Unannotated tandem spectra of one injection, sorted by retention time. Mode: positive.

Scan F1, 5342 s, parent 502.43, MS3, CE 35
Product m/z,Height (%)
161.076,3
166.178,3
276.246,3
307.625,2
443.288,100

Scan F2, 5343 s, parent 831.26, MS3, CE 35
Product m/z,Height (%)
269.215,22
434.175,61
443.410,16
651.606,13
655.833,100
727.114,9
773.824,27
813.535,14

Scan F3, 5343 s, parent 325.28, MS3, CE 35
Product m/z,Height (%)
121.258,9
193.256,11
207.317,11
213.304,11
247.282,37
249.197,16
279.247,12
289.237,16
305.133,10
307.276,100

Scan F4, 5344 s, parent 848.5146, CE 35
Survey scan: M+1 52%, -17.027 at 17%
Product m/z,Height (%)
265.004,3
308.919,4
373.185,4
417.186,9
441.138,4
549.195,10
655.081,5
727.356,9
787.586,8
831.313,100

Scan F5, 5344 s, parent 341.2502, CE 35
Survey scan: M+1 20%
Product m/z,Height (%)
169.157,2
183.010,2
247.305,5
323.306,100

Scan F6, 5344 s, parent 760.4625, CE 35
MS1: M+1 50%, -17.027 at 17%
Product m/z,Height (%)
287.111,2
313.036,3
416.772,5
417.927,5
463.223,3
549.237,3
551.255,3
699.309,4
742.759,7
743.393,100

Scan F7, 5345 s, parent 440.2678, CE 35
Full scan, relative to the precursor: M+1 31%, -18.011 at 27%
Product m/z,Height (%)
138.992,13
162.992,19
281.257,27
292.829,72
295.084,12
328.023,11
341.975,14
405.464,14
422.209,100
423.084,83

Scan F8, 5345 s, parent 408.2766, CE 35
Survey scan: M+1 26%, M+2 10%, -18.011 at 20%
Product m/z,Height (%)
136.899,12
139.092,3
201.093,14
227.279,7
245.152,12
341.379,7
373.239,32
390.176,100
390.840,13

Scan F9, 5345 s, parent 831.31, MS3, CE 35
Product m/z,Height (%)
358.365,46
551.165,100
731.510,40

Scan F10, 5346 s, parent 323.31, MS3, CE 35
Product m/z,Height (%)
157.039,14
163.011,18
169.050,58
183.071,49
196.891,20
245.287,25
247.415,24
287.362,35
295.133,29
305.236,100

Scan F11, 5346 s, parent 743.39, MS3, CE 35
Product m/z,Height (%)
225.241,36
313.198,84
339.448,80
375.543,23
550.871,34
551.724,100
611.245,68
637.143,91

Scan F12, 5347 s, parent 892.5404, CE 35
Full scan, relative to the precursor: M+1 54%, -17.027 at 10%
Product m/z,Height (%)
308.985,7
359.374,5
373.096,12
504.744,6
611.142,9
637.229,6
664.970,7
771.333,6
834.770,6
875.210,100

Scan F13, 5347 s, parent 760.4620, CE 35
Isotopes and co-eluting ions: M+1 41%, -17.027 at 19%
Product m/z,Height (%)
225.088,2
311.047,8
353.225,2
359.380,4
373.204,7
616.113,3
639.333,3
699.547,6
741.565,3
743.271,100

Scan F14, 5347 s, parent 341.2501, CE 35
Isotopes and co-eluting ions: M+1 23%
Product m/z,Height (%)
173.004,3
187.028,2
247.262,3
299.311,2
305.161,4
323.243,100

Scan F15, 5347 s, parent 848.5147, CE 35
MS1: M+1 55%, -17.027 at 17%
Product m/z,Height (%)
267.164,4
309.118,6
359.724,6
373.165,5
401.363,5
550.237,8
725.710,6
788.891,7
831.463,65
832.351,100

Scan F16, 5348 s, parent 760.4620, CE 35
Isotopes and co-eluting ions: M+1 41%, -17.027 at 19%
Product m/z,Height (%)
226.016,6
311.004,5
327.839,4
403.321,5
550.207,5
640.415,7
682.198,9
743.679,23
744.347,100
745.034,5

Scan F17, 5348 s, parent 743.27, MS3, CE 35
Product m/z,Height (%)
215.024,18
251.188,18
264.673,43
267.292,33
314.923,19
353.474,39
373.013,100
375.166,48
595.573,57
698.996,100

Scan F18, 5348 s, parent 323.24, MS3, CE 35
Product m/z,Height (%)
135.042,11
155.024,18
165.183,21
169.083,35
183.042,68
197.095,46
245.193,24
247.272,24
287.300,14
305.158,100

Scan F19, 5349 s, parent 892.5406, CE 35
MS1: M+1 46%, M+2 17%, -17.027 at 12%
Product m/z,Height (%)
309.175,13
401.267,6
445.295,12
549.148,11
550.791,6
577.272,5
639.337,9
771.378,46
831.236,9
875.368,100

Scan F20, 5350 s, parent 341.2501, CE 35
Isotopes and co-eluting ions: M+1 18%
Product m/z,Height (%)
143.070,2
169.053,2
182.993,4
187.069,5
204.900,3
247.225,7
299.292,3
305.256,11
323.274,100

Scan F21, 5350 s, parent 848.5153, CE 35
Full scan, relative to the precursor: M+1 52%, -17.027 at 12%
Product m/z,Height (%)
375.204,16
444.917,15
506.350,18
623.572,21
637.237,18
640.513,21
705.169,11
725.191,14
831.236,66
832.331,100

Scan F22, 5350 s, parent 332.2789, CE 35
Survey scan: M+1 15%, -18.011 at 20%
Product m/z,Height (%)
108.971,21
203.091,32
216.898,20
227.124,15
261.280,21
279.215,88
282.890,23
300.995,41
314.218,100
315.148,52

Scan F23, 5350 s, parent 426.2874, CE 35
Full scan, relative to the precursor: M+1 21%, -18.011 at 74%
Product m/z,Height (%)
147.035,20
226.221,14
302.183,23
313.246,31
364.329,41
365.431,31
367.319,28
391.205,46
408.283,100
409.369,93

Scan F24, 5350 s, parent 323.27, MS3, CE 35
Product m/z,Height (%)
168.873,69
183.090,82
197.108,39
209.419,30
245.330,18
247.407,16
279.244,25
287.131,18
295.144,32
305.257,100

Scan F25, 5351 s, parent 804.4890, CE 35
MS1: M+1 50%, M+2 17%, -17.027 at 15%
Product m/z,Height (%)
249.142,4
265.127,4
373.235,7
416.995,16
445.344,3
568.177,4
655.249,3
683.438,12
699.144,3
787.343,100

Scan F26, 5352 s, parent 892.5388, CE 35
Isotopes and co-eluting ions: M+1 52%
Product m/z,Height (%)
249.313,3
309.247,6
357.332,5
373.117,7
523.524,6
549.346,4
611.315,3
717.844,3
771.435,4
875.424,100

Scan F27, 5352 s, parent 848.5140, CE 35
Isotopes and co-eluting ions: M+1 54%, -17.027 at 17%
Product m/z,Height (%)
354.678,25
427.233,18
460.971,30
485.137,21
640.094,18
743.334,34
788.241,24
814.235,14
831.208,100
832.532,91

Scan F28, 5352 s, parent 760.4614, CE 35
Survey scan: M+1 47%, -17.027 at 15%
Product m/z,Height (%)
224.945,8
323.249,4
372.212,5
417.025,8
506.251,4
551.470,5
656.332,5
700.429,7
743.593,18
744.316,100

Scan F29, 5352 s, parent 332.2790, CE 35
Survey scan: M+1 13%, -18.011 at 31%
Product m/z,Height (%)
97.101,13
126.975,14
227.290,30
256.075,18
279.231,100
291.082,13
301.272,18
314.343,67
315.263,38
318.327,12

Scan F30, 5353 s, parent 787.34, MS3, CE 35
Product m/z,Height (%)
232.680,25
308.921,50
322.871,78
372.651,27
441.126,88
505.346,74
595.371,53
621.323,35
683.400,32
699.172,100

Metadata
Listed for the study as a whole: food metagenome, blank sample
Mass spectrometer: LTQ-FT (Thermo Fisher Scientific)
Sample: organism: food metagenome; food: Liquid milk
Dataset: Untargeted metabolome analysis of foods using LC-MS (1)
Repository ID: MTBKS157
